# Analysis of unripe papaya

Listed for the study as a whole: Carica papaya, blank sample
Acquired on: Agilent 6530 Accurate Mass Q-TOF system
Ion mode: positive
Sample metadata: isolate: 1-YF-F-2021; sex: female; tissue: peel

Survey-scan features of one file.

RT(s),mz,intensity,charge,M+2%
686,142.054,1.4e3,-,-
686,959.964,2.2e3,-,-
687,156.972,1.3e3,-,-
687,154.967,1.5e3,-,-
687,189.969,1.4e3,-,-
688,176.028,1.6e3,-,-
689,140.957,2.6e3,-,-
689,217.958,1.4e3,-,-
689,130.926,1.6e3,-,-
689,139.965,2.2e3,-,-
690,186.961,2.0e3,-,-
692,124.962,1.2e3,-,-
692,116.980,1.2e3,-,-
692,122.053,3.0e3,-,-
692,111.984,1.6e3,-,-
693,191.954,2.4e3,-,-
693,172.974,1.5e3,-,-
693,140.954,2.9e3,-,-
695,184.983,1.3e3,-,-
695,204.984,1.5e3,-,-
695,100.935,1.2e3,-,-
695,176.025,1.3e3,-,-
696,131.930,1.7e3,-,-
696,99.968,1.6e3,-,-
697,233.984,1.2e3,-,-
697,217.955,1.2e3,-,-
698,130.925,1.6e3,-,-
698,176.024,1.2e3,-,-
698,189.967,1.3e3,-,-
699,143.957,1.4e3,-,-
699,186.964,1.5e3,-,-
700,172.973,1.5e3,-,-
700,176.029,1.5e3,-,-
700,217.956,1.3e3,-,-
701,204.983,1.7e3,-,-
701,154.967,1.4e3,-,-
701,172.970,1.5e3,-,-
701,159.968,1.3e3,-,-
702,100.934,1.4e3,-,-
702,204.986,1.4e3,-,-
703,159.972,1.6e3,-,-
704,694.140,1.2e3,-,-
704,249.996,3.0e3,-,-
704,99.926,1.3e3,-,-
705,189.969,1.5e3,-,-
706,204.982,1.5e3,-,-
707,116.977,1.3e3,-,-
708,139.965,2.0e3,-,-
708,143.960,2.0e3,-,-
708,168.046,1.2e3,-,-
708,186.962,1.9e3,-,-
708,217.955,1.2e3,-,-
709,959.963,2.2e3,-,-
709,70.958,1.3e3,-,-
709,131.930,1.6e3,-,-
710,159.968,1.3e3,-,-
710,189.967,1.5e3,-,-
711,249.996,3.0e3,-,-
711,130.927,1.6e3,-,-
712,98.980,1.5e3,-,-
713,233.984,1.3e3,-,-
713,114.982,1.8e3,-,-
714,237.983,1.3e3,-,-
714,191.954,2.5e3,-,-
715,99.925,1.4e3,-,-
715,176.027,1.7e3,-,-
715,172.975,1.7e3,-,-
715,121.139,1.8e3,-,-
716,217.957,1.2e3,-,-
716,172.971,1.2e3,-,-
716,189.969,1.4e3,-,-
717,100.938,1.5e3,-,-
718,193.046,1.2e3,-,-
718,98.980,1.3e3,-,-
720,154.967,1.8e3,-,-
720,189.965,1.6e3,-,-
721,137.963,1.4e3,-,-
721,172.972,1.3e3,-,-
722,98.975,1.3e3,-,-
722,116.055,1.5e3,-,-
722,126.966,1.3e3,-,-
723,186.962,1.5e3,-,-
724,159.971,1.3e3,-,-
725,156.973,1.2e3,-,-
725,122.053,2.6e3,-,-
726,100.934,1.6e3,-,-
727,383.011,1.6e3,-,-
727,169.050,1.5e3,-,-
728,159.968,1.6e3,-,-
728,189.967,1.6e3,-,-
728,143.034,1.3e3,-,-
729,112.957,1.7e3,-,-
729,176.025,1.4e3,-,-
729,99.926,1.3e3,-,-
730,315.108,1.2e3,-,-
730,150.045,1.2e3,-,-
730,237.978,1.3e3,-,-
730,330.100,3.0e3,-,-
730,312.088,1.9e3,-,-
730,204.984,1.7e3,-,-
